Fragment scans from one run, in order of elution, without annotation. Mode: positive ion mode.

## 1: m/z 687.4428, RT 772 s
{"mass_to_charge": [329.1477,337.2294,343.4067,405.1717,459.1746,493.2552,537.1320,555.2152,581.2058,589.3132,599.2819,600.2296,601.2255,624.2368,642.3571,643.3071,644.2872,649.2996,653.1177,667.3621,668.1805,668.4777,669.4395,670.2427,670.5864,671.4323,676.4906,685.3486],
 "rel_int": [8,11,8,10,20,9,8,11,9,9,12,87,15,14,10,43,9,11,12,25,14,36,100,28,10,17,9,33]}

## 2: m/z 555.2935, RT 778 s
{"mass_to_charge": [181.0445,236.9596,265.1353,284.2092,296.0677,298.1612,327.2242,341.0211,377.1155,393.2283,438.1480,449.1531,467.1815,474.2773,475.1162,493.2034,494.3387,501.4281,509.0354,511.2299,518.4907,519.0856,535.3857,535.6198,536.4250,537.3405,538.3590,539.2925],
 "rel_int": [4,4,5,5,4,5,11,4,4,4,7,5,5,7,4,6,6,5,4,19,5,8,5,6,5,100,55,10]}

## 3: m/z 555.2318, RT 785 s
{"mass_to_charge": [215.0124,245.1468,344.3970,371.1416,373.1114,379.1856,424.0662,434.2416,467.0988,493.3051,495.2353,497.0788,511.2472,512.2418,514.1423,518.3619,532.6444,535.4722,535.9570,536.2462,536.5270,537.3707,538.3495,539.2431,541.3032,553.1475,553.4373,555.2358],
 "rel_int": [6,11,8,14,9,8,7,7,8,9,10,9,20,7,10,7,8,12,13,5,9,100,35,6,6,16,6,11]}

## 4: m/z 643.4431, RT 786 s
{"mass_to_charge": [221.0493,258.9783,344.2548,371.1976,377.2930,405.1850,409.2508,415.1852,493.4162,501.9072,511.2119,538.2513,555.6887,556.2712,557.1694,567.3380,568.2426,568.4343,581.3466,582.3846,599.2559,601.2395,623.4499,624.7778,625.3792,626.2584,626.4846,641.4256],
 "rel_int": [27,16,19,14,13,15,13,100,13,13,13,22,14,18,24,20,14,16,20,16,73,14,14,17,98,27,18,14]}

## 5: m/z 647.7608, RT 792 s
{"mass_to_charge": [330.9918,393.1946,437.1189,441.3219,482.4087,516.5549,527.4124,561.3486,568.3043,572.5577,575.3969,585.4108,591.3505,592.3932,603.4200,604.2712,611.3973,612.5482,617.0217,627.2568,628.3032,628.4944,629.4288,638.2095,643.2822,643.4381,644.2512,645.2586],
 "rel_int": [8,21,12,16,7,7,16,7,6,7,6,7,9,11,20,6,73,31,7,9,15,14,9,9,100,12,45,31]}

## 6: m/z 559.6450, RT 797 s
{"mass_to_charge": [266.1468,305.0641,307.1794,308.0842,314.0797,372.0221,384.3341,412.2718,439.2614,439.4526,448.1469,449.4283,461.9594,495.1797,500.1156,506.2093,510.2715,515.3510,516.5708,522.2717,531.3224,536.3391,539.3044,540.3197,541.0542,542.4906,546.1781,557.2466],
 "rel_int": [25,29,42,26,27,32,24,45,100,40,29,52,31,38,26,30,28,90,76,34,41,28,68,24,30,32,42,28]}

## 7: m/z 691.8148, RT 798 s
{"mass_to_charge": [321.1826,351.0547,389.1947,393.1899,475.1895,503.3760,517.3080,518.2683,519.3148,531.3446,533.3391,571.3112,572.3504,575.4204,606.4142,611.3579,619.4037,647.3938,649.8875,655.3416,672.3445,673.3818,674.5388,675.3156,687.3394,689.2172,689.3917,690.2805],
 "rel_int": [70,32,33,78,26,55,81,46,75,87,37,100,57,32,32,37,42,57,29,44,66,63,35,30,77,78,62,51]}

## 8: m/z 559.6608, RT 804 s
{"mass_to_charge": [275.8065,295.1157,305.1272,322.1235,361.2981,387.2719,407.1938,439.2673,471.1715,479.3178,485.3307,487.2298,488.8120,491.2977,495.3365,507.3189,513.4731,515.3766,518.1277,523.3168,525.2406,539.1180,540.2288,541.3286,542.3684,543.3347,551.0690,557.2292],
 "rel_int": [29,19,19,24,23,18,21,100,26,25,28,19,20,19,19,18,19,20,20,26,38,26,29,85,32,37,44,22]}

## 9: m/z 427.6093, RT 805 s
{"mass_to_charge": [145.0526,185.1466,203.1934,205.0220,226.0216,240.2718,244.0761,267.1056,269.0240,269.2136,279.2399,283.1469,285.2274,293.1042,297.0338,309.3326,311.0984,328.9907,373.2720,395.3032,404.3661,405.3661,408.1713,409.0951,409.4201,410.1792,410.4707,411.3640],
 "rel_int": [6,5,5,4,4,8,4,6,4,4,4,4,10,13,12,5,13,4,4,5,6,6,5,100,16,31,40,32]}

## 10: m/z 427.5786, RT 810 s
{"mass_to_charge": [134.9901,149.1582,161.1003,163.2025,257.0840,267.0955,282.1790,283.1498,284.1712,285.1387,299.2230,301.1792,303.2112,309.2590,325.1862,339.1895,367.2334,380.3770,381.2773,382.3392,384.2564,385.2915,391.2837,407.2766,408.3213,409.2810,410.4080,411.4172],
 "rel_int": [6,7,8,7,7,7,6,15,8,25,8,12,10,15,11,8,10,15,18,9,11,8,12,15,20,100,25,7]}

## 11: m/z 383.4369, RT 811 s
{"mass_to_charge": [173.1378,203.9910,217.1308,227.1151,229.1304,243.0289,255.0916,256.2409,265.2213,336.0885,337.2364,339.1078,340.6544,341.1860,342.1479,350.2441,354.2957,359.0975,360.0894,360.8170,361.7041,362.3445,362.8096,363.2755,364.2669,364.9701,367.7582,370.3340],
 "rel_int": [6,4,9,7,7,10,10,10,5,12,4,4,6,100,17,4,6,5,5,4,12,9,6,14,6,12,5,6]}

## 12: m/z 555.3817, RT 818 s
{"mass_to_charge": [221.9201,287.1712,300.2170,327.0854,375.2532,383.2167,405.3896,425.2835,428.3499,441.2361,449.1854,452.1156,453.2922,465.2101,467.2153,493.1673,499.3891,505.9592,509.2066,511.2103,512.1621,534.1893,535.3616,536.4526,537.3345,538.3783,539.2343,551.1288],
 "rel_int": [20,20,18,16,20,17,19,15,16,16,20,16,22,16,36,30,16,22,23,100,23,33,47,27,78,19,31,16]}

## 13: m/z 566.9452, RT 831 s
{"mass_to_charge": [269.0569,283.0736,296.3593,313.2682,327.1947,341.3285,342.3541,343.3559,357.1517,359.1646,385.7216,387.2634,387.7212,388.2162,388.7281,389.2245,415.1920,433.2320,463.3454,489.2478,502.3835,507.3208,530.4048,547.3419,548.3629,548.5499,550.5207,551.3588],
 "rel_int": [2,2,2,5,14,22,3,2,5,3,3,24,12,12,3,2,3,2,2,2,2,7,2,2,3,2,6,100]}

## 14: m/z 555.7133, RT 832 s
{"mass_to_charge": [247.0094,295.2440,297.9274,300.2947,330.0530,376.0540,378.2101,401.8031,422.2301,423.1484,441.3149,443.4079,445.3347,449.2017,450.2405,454.2966,467.2177,485.2408,508.5095,509.2666,509.4423,511.1876,512.3533,513.1836,519.4587,536.3018,537.3577,538.5400],
 "rel_int": [25,28,17,20,21,23,46,22,20,18,49,37,38,24,24,23,27,19,20,28,22,100,29,23,93,50,47,56]}

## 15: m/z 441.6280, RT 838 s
{"mass_to_charge": [133.0471,135.0926,147.0349,149.1134,158.9686,159.1391,161.0637,175.1046,187.0937,189.1939,190.0703,199.1463,201.0423,215.1459,217.1235,233.2073,271.2058,283.1907,286.2061,287.1616,288.1475,295.1469,367.6780,397.1855,405.3262,423.2514,424.4497,432.2093],
 "rel_int": [60,60,36,29,41,32,26,29,28,35,27,31,29,98,28,47,32,28,30,66,25,33,29,30,34,100,64,30]}

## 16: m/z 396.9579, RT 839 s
{"mass_to_charge": [199.1065,211.1154,227.0958,237.2028,241.1323,251.1780,253.1269,269.1599,270.2338,271.1744,272.2235,283.2241,284.2168,293.1837,294.1757,297.1673,307.2123,308.2383,311.2102,312.1993,313.1689,325.1894,326.2073,335.2365,337.3270,377.2989,378.2910,379.2968],
 "rel_int": [5,5,5,4,12,22,7,29,8,10,4,8,3,28,7,4,16,8,100,22,6,17,4,5,5,82,26,7]}

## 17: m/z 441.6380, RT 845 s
{"mass_to_charge": [145.0715,147.0512,151.0400,159.1459,177.0362,187.1122,198.0385,199.0103,203.0574,215.0890,216.0557,217.0823,234.1600,235.0911,261.0472,287.1918,327.7110,340.1745,350.3197,357.3887,382.1921,405.2805,407.1451,422.4481,423.3655,424.2784,424.8148,431.8655],
 "rel_int": [14,20,25,17,22,15,53,50,15,22,15,17,16,17,25,21,14,14,14,15,21,19,27,42,100,50,14,14]}

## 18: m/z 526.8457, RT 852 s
{"mass_to_charge": [270.2684,271.2765,272.2219,282.2782,283.2618,300.3001,301.2405,491.4745,508.5458,509.5029],
 "rel_int": [100,17,2,7,1,19,2,1,7,3]}

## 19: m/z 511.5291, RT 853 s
{"mass_to_charge": [207.0531,213.0218,255.1150,266.2158,281.1675,283.0756,285.1475,288.0847,300.0302,303.1161,316.0843,327.1782,362.2095,371.1660,413.2098,423.0844,427.2409,439.2717,447.9905,450.2094,456.3033,467.1509,467.7417,477.1789,492.3798,494.2561,494.9610,509.5255],
 "rel_int": [16,12,13,15,19,38,10,17,14,12,15,22,22,11,11,11,11,22,14,14,12,100,14,14,31,18,17,19]}

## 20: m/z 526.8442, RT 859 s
{"mass_to_charge": [265.1824,270.2702,270.7284,271.2439,272.3019,282.2122,283.1606,300.2842,301.2515,383.2446,397.2592,398.3555,468.0222,504.8286,508.4666,509.4713,522.0894],
 "rel_int": [2,100,1,19,2,7,2,16,4,1,2,1,2,1,5,4,1]}

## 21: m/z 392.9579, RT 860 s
{"mass_to_charge": [112.8513,113.0617,148.9904,149.9634,166.9727,168.0642,250.3030,259.9477,260.2296,260.8080,261.1630,261.7897,267.1733,279.0508,280.0454,281.1414,282.1221,283.1465,391.1803],
 "rel_int": [5,5,100,8,29,1,1,10,11,23,1,2,2,54,9,10,1,1,1]}

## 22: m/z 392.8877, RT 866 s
{"mass_to_charge": [113.1250,149.0062,150.0325,155.1128,167.0135,195.0833,197.0084,232.2247,248.9917,260.0350,260.2604,260.8656,263.2205,265.1372,267.0276,268.0885,269.1694,277.1645,278.1515,279.0175,279.9666,280.1373,281.1404,289.1140,290.0191,323.1820,342.7121,373.2632],
 "rel_int": [13,100,14,3,32,3,3,3,5,6,7,15,9,3,4,7,4,3,4,65,6,6,14,8,3,3,3,4]}

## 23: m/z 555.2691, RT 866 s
{"mass_to_charge": [227.0921,253.2410,296.0449,296.2781,297.0818,297.3279,299.2094,301.1428,309.0844,311.3091,312.1671,350.2311,369.2221,405.0807,449.3286,453.1144,467.1891,493.2769,508.3345,511.2518,512.1591,534.0588,536.4568,537.1107,537.5889,538.3673,553.2295,555.2710],
 "rel_int": [22,28,25,29,54,91,28,50,24,48,24,31,57,21,37,26,35,58,33,100,65,29,53,51,33,44,67,98]}

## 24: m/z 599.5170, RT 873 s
{"mass_to_charge": [256.9906,296.0596,298.1358,301.0328,305.1792,312.9059,313.1763,313.3683,314.2597,329.1147,371.2013,372.2210,445.3224,449.1232,479.2407,493.1921,510.5273,511.2637,537.2263,548.3969,551.2242,555.1827,556.1943,564.5070,581.3948,582.4856,583.1199,597.3198],
 "rel_int": [17,41,18,25,14,23,26,16,16,23,100,32,20,14,15,19,14,21,14,18,28,88,21,24,15,58,23,14]}

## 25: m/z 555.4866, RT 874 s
{"mass_to_charge": [171.0530,243.9905,255.0204,264.0654,287.0784,297.1707,301.2070,303.1778,313.1709,314.1166,330.1786,330.9967,371.1566,383.3343,423.2650,467.1808,469.1760,471.2092,480.3474,499.3077,509.3383,511.1784,512.2079,521.3186,535.1978,536.2551,538.3965,553.5302],
 "rel_int": [21,23,35,34,20,25,22,23,40,23,30,62,38,32,34,60,35,24,24,23,19,100,46,24,29,38,55,44]}

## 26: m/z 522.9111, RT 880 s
{"mass_to_charge": [268.2493,270.3134,271.2523,296.3075,297.2717,298.3209,299.2437,300.1156,381.3050,430.3343,452.8997,462.4286,465.3742,473.4359,477.3342,478.4184,500.7411,504.2932,506.4580,506.7122],
 "rel_int": [2,62,13,3,2,100,10,2,1,1,2,1,8,4,3,9,2,3,1,3]}

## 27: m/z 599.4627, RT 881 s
{"mass_to_charge": [283.2931,284.3061,311.2181,312.3143,313.2196,331.1271,340.3513,341.3483,341.7067,370.3570,371.2984,399.1526,423.1498,467.1480,488.1470,493.0952,511.1773,512.3657,537.2766,549.3656,555.2316,556.1573,568.8031,574.3345,580.3938,581.3790,582.4220,582.7002],
 "rel_int": [19,16,42,100,77,17,27,86,13,22,43,15,16,20,14,14,18,13,18,16,65,28,14,14,15,14,29,13]}

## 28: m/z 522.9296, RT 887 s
{"mass_to_charge": [199.0287,248.9465,263.0009,265.2521,266.2592,268.1113,270.2820,283.0666,296.3360,297.2650,298.3566,299.3309,337.0811,405.3115,409.2363,433.2186,460.2533,461.2528,465.4600,475.4703,476.3502,477.2421,478.4129,502.9957,504.3394,504.7036,505.3503,506.2935],
 "rel_int": [4,3,6,5,4,3,57,3,5,4,100,16,3,3,4,3,3,7,6,4,4,5,6,4,5,5,8,6]}

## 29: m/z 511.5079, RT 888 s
{"mass_to_charge": [216.0783,227.0400,254.0352,255.1189,257.1396,273.0255,283.1487,327.0895,361.0532,361.3780,377.1824,405.2340,407.2293,425.1787,449.1909,455.4645,465.0707,467.2780,474.2792,482.5881,491.3983,492.1092,492.4554,493.2541,493.5367,494.4263,495.3747,507.2432],
 "rel_int": [12,11,15,82,18,19,70,36,14,12,13,25,17,13,32,12,22,100,11,12,20,14,26,27,25,21,23,26]}

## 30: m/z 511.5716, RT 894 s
{"mass_to_charge": [197.0478,200.0527,211.1783,213.0457,214.0640,215.1188,227.0771,249.0792,255.1110,256.0605,257.1017,267.3029,283.0684,283.2464,368.1468,379.0962,385.2715,395.3998,398.2407,423.2195,465.3689,466.3029,467.1866,471.2405,477.2038,492.2126,495.3783,496.3474],
 "rel_int": [17,2,2,10,5,3,4,2,100,8,4,3,4,2,4,2,3,2,2,5,4,3,12,2,4,2,3,4]}

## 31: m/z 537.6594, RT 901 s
{"mass_to_charge": [196.7757,197.0521,213.0739,226.9903,255.1187,256.1356,268.3343,284.2881,309.9280,321.1467,337.2723,356.1784,417.1171,425.2725,426.3392,427.3033,476.2404,477.3355,480.1786,481.2719,491.3881,492.2607,493.3586,505.4320,519.3622,520.2551,520.5604,521.2565],
 "rel_int": [1,11,10,1,100,11,2,3,2,2,3,2,1,1,1,2,1,4,2,1,4,3,1,1,2,2,1,1]}

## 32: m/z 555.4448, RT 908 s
{"mass_to_charge": [228.9908,237.1158,273.1587,298.3054,299.2440,300.2795,327.2157,361.1335,371.1944,399.8343,423.1384,467.1022,468.1854,493.2708,497.2785,511.1947,521.3646,535.2767,536.2153,536.3984,536.5801,537.4255,539.2965,550.6506,551.2971,551.5906,553.2623,553.5146],
 "rel_int": [14,9,10,11,22,17,22,13,9,10,15,44,11,40,10,100,13,13,8,11,12,28,12,45,17,43,24,9]}

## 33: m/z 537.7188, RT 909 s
{"mass_to_charge": [197.0746,198.1252,212.1781,213.0813,227.1196,253.1248,255.1050,256.1226,259.1306,261.0479,280.2977,283.2434,285.2036,331.1444,381.1680,414.7099,421.2724,423.2940,450.4083,463.4286,479.3373,491.2782,492.2224,497.1887,519.4818,520.4264,521.3502,528.1468],
 "rel_int": [8,1,2,10,2,2,100,11,3,2,1,1,1,1,3,2,1,2,2,1,2,4,2,4,5,3,3,2]}

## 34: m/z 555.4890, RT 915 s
{"mass_to_charge": [247.0533,273.1468,300.3555,301.2340,316.0530,327.1149,354.1979,357.0844,361.1219,371.2306,379.1313,381.4563,387.2732,423.1273,444.3974,459.3969,467.1122,493.1959,502.2094,508.0269,510.4467,511.2562,512.3312,529.5530,537.2162,538.3971,553.4131,553.5800],
 "rel_int": [24,26,33,39,18,47,25,22,24,23,18,26,18,41,22,19,21,37,20,20,25,100,69,22,18,21,24,19]}

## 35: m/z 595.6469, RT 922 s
{"mass_to_charge": [203.1156,213.0960,243.9906,254.1468,255.1228,256.0686,263.0842,271.0991,272.0709,274.1170,311.1512,313.1448,314.2021,315.2200,327.3032,355.2291,360.3036,465.3050,469.1161,511.2135,512.2681,559.0897,577.2369,577.9842,578.2473,578.4858,579.2673,580.2819],
 "rel_int": [1,4,1,2,28,4,1,16,2,1,1,100,16,1,1,1,2,1,1,3,2,3,29,4,9,1,2,2]}

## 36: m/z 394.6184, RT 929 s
{"mass_to_charge": [115.0910,118.0854,119.1369,133.0391,134.0676,135.1003,170.1780,251.0759,252.1764,282.1992,295.0978,308.2090,309.1725,322.2163,323.1988,324.2380],
 "rel_int": [1,1,1,1,100,10,2,2,5,7,1,6,1,23,39,7]}

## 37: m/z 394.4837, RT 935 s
{"mass_to_charge": [134.1029,135.1533,199.0941,211.1427,213.1141,215.1826,223.1036,227.1138,249.1628,251.1762,252.2089,265.2015,267.1270,268.1264,269.1412,270.1653,283.2032,291.2724,295.1802,297.2253,305.2006,309.1383,322.1763,323.1970,324.2166,335.2308,336.2383,375.2130],
 "rel_int": [31,3,5,5,4,3,3,3,4,9,4,4,21,100,38,7,5,3,3,3,3,8,7,21,3,13,5,5]}

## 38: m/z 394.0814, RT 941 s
{"mass_to_charge": [134.1170,135.0832,183.0731,199.0947,211.0930,225.1836,227.1380,241.0995,249.1207,251.1741,252.1248,253.0801,267.2281,268.1655,269.1516,269.8749,270.0966,282.1830,291.1499,309.1996,322.2315,323.2280,324.2042,335.2574,336.2192,337.1780,351.2188,375.2877],
 "rel_int": [100,12,5,13,7,5,6,4,4,9,5,7,15,92,47,4,4,9,7,6,33,47,14,21,16,3,4,5]}

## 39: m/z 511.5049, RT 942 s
{"mass_to_charge": [171.1585,243.0429,256.2373,275.0714,277.9914,283.0566,327.0581,327.1839,382.1780,413.1156,423.1821,424.1708,437.2405,439.7109,446.2292,449.1990,464.2510,465.2885,466.4360,467.1923,468.2349,483.1892,491.3590,492.3503,493.1036,493.4615,494.4208,495.4915],
 "rel_int": [12,9,31,13,13,25,19,8,8,12,16,11,13,11,9,32,25,9,8,100,32,19,11,13,9,18,18,14]}

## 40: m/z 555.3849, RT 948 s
{"mass_to_charge": [201.0533,226.9904,257.1370,273.0428,281.0533,298.1469,299.0754,305.1476,317.0607,361.1149,371.0540,423.1133,441.3596,449.2101,467.2477,493.2638,495.3037,507.4695,511.2017,512.2773,513.4191,525.3000,536.1381,536.5126,537.1197,538.1957,539.4729,553.2625],
 "rel_int": [16,10,18,8,9,12,16,14,19,11,12,28,9,21,14,32,16,9,100,27,11,10,11,10,9,13,12,22]}

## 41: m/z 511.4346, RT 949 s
{"mass_to_charge": [211.1033,259.0114,283.1847,308.2724,327.1208,335.1222,345.1316,346.2094,357.1474,388.2749,423.1051,436.1796,449.1730,450.2270,453.1171,464.3610,465.3923,466.3542,467.2286,468.2130,482.2474,492.3639,493.1674,494.1013,495.1496,495.4266,507.5547,509.3099],
 "rel_int": [6,6,28,9,16,9,11,14,7,12,13,6,7,10,7,15,14,23,100,16,8,13,12,6,6,9,7,6]}

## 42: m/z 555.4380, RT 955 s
{"mass_to_charge": [199.1153,242.9940,259.2718,273.0531,282.9985,297.3343,329.2676,372.1779,405.1176,413.1157,418.3343,423.2245,433.1468,447.4595,449.3424,474.3676,493.0258,493.3267,494.2337,509.2760,511.2639,512.1710,517.4111,536.3438,537.1414,538.4606,539.3254,553.3230],
 "rel_int": [8,11,7,15,10,8,6,14,19,8,8,17,9,8,20,6,9,32,14,9,100,36,7,14,21,13,7,11]}

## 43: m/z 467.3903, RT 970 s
{"mass_to_charge": [176.9721,239.1773,244.2966,272.9905,283.0778,292.0931,327.1344,337.0483,339.0532,340.0654,354.8869,361.1478,379.0955,398.3032,419.9705,421.3778,423.2127,424.0461,425.2529,426.3289,429.2341,431.7358,447.3405,448.4173,449.3042,450.9030,451.2193,460.2196],
 "rel_int": [28,55,18,16,24,15,17,15,25,19,14,18,20,23,13,19,100,13,14,22,15,14,20,33,14,15,17,14]}

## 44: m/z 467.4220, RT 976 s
{"mass_to_charge": [171.1101,224.2718,239.1952,273.0303,283.1050,299.2097,317.1962,335.1182,336.9911,337.2228,339.1286,379.0998,383.1179,391.7740,395.1003,405.1014,406.2397,407.2093,419.4894,420.9545,421.3156,423.1365,424.1385,425.1992,432.1670,449.1784,449.4480,450.2094],
 "rel_int": [18,21,71,34,26,24,28,28,19,21,21,27,26,30,28,30,47,22,26,28,30,100,35,51,20,29,28,41]}

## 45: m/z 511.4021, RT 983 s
{"mass_to_charge": [185.1794,186.0531,207.1426,214.0531,256.2618,258.1470,273.0492,283.1739,284.1779,308.8345,317.1459,326.3029,361.0723,365.2718,379.1093,389.3343,405.4329,423.1289,442.6509,449.1680,459.5252,464.8564,467.2350,468.1184,468.2940,494.9956,495.1999,495.3981],
 "rel_int": [11,8,11,12,8,10,12,69,11,14,16,19,39,8,9,11,8,18,10,15,12,8,100,22,9,10,10,19]}

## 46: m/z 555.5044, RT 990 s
{"mass_to_charge": [191.1468,261.0437,278.8944,323.2477,327.2078,372.0113,375.3030,379.1151,405.1093,405.2723,409.2408,423.1877,449.1927,461.4551,467.1898,493.2356,511.2311,512.1624,519.3448,519.5328,520.3040,521.5219,525.4592,536.4493,537.1844,537.3694,538.2027,553.4203],
 "rel_int": [8,6,7,9,13,6,6,9,8,6,5,45,13,8,23,31,100,17,29,12,21,6,9,22,12,10,26,16]}

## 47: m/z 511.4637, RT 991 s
{"mass_to_charge": [190.0529,199.1002,206.0844,221.1342,229.1175,257.0570,283.1214,284.1000,285.2089,327.1772,333.2095,361.1546,379.2185,401.3928,405.2010,449.2095,450.2120,451.2617,452.2684,460.6974,467.2041,491.2804,492.1152,492.5163,493.2702,493.5537,494.3810,509.2135],
 "rel_int": [16,20,9,22,12,12,38,11,12,43,11,24,14,12,27,17,14,14,11,11,100,12,10,14,24,17,9,15]}

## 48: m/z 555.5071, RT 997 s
{"mass_to_charge": [258.9778,317.1156,349.2012,361.0907,382.3969,405.1539,419.0247,449.2268,453.3052,462.1156,466.2719,467.2057,491.3055,497.2095,510.4239,511.2242,512.0679,512.2734,513.1732,519.3634,527.4281,536.5531,537.1479,537.4072,537.7362,538.5189,553.0532,553.3013],
 "rel_int": [22,12,12,40,17,45,13,39,28,12,12,25,11,17,15,100,19,27,23,16,15,12,31,16,16,12,14,18]}

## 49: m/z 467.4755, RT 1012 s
{"mass_to_charge": [199.0938,199.8345,238.9652,239.1506,263.0221,264.9973,278.1469,283.1835,312.1311,317.1681,335.0293,338.9908,347.2719,355.0167,358.1783,361.3031,366.3344,379.0822,399.1910,405.2528,418.1793,423.1720,424.7405,426.2948,432.8032,436.7093,449.9911,451.3423],
 "rel_int": [15,17,42,60,17,21,23,60,15,26,18,23,32,33,33,17,15,14,28,28,20,97,16,17,17,17,19,100]}

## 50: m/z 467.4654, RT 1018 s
{"mass_to_charge": [189.0844,203.1780,224.8978,228.1779,239.0393,240.1782,241.2111,260.1870,283.1907,284.0687,311.1509,317.0662,322.3655,326.0848,337.1450,338.1782,355.0352,379.1861,404.6720,405.1049,406.3559,408.0529,421.3274,423.1578,439.2719,446.2094,450.4042,451.2873],
 "rel_int": [17,18,22,16,89,21,16,44,58,24,17,19,24,17,16,41,24,17,24,31,58,18,34,100,21,19,17,23]}

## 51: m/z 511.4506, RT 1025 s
{"mass_to_charge": [217.0533,253.3030,257.0716,274.0218,283.2071,285.3343,287.1650,327.1057,337.1668,380.2478,381.3033,385.1781,406.0830,423.1444,451.3030,455.1157,461.2872,464.9896,465.2559,466.3031,467.1890,467.4927,468.1404,476.5531,481.3358,493.2123,495.2876,509.1505],
 "rel_int": [7,7,13,8,29,8,32,17,6,12,8,11,18,21,8,6,7,11,12,7,100,6,34,8,23,49,15,6]}

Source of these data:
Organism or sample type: Fungi
Acquired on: amaZon X
Preparation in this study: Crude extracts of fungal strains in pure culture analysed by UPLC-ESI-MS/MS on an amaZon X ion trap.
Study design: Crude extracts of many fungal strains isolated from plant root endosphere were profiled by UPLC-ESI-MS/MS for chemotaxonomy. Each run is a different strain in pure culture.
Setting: root endosphere isolate
Material: crude extract of pure fungal culture
Method: UPLC-ESI-MS/MS, amaZon X
Data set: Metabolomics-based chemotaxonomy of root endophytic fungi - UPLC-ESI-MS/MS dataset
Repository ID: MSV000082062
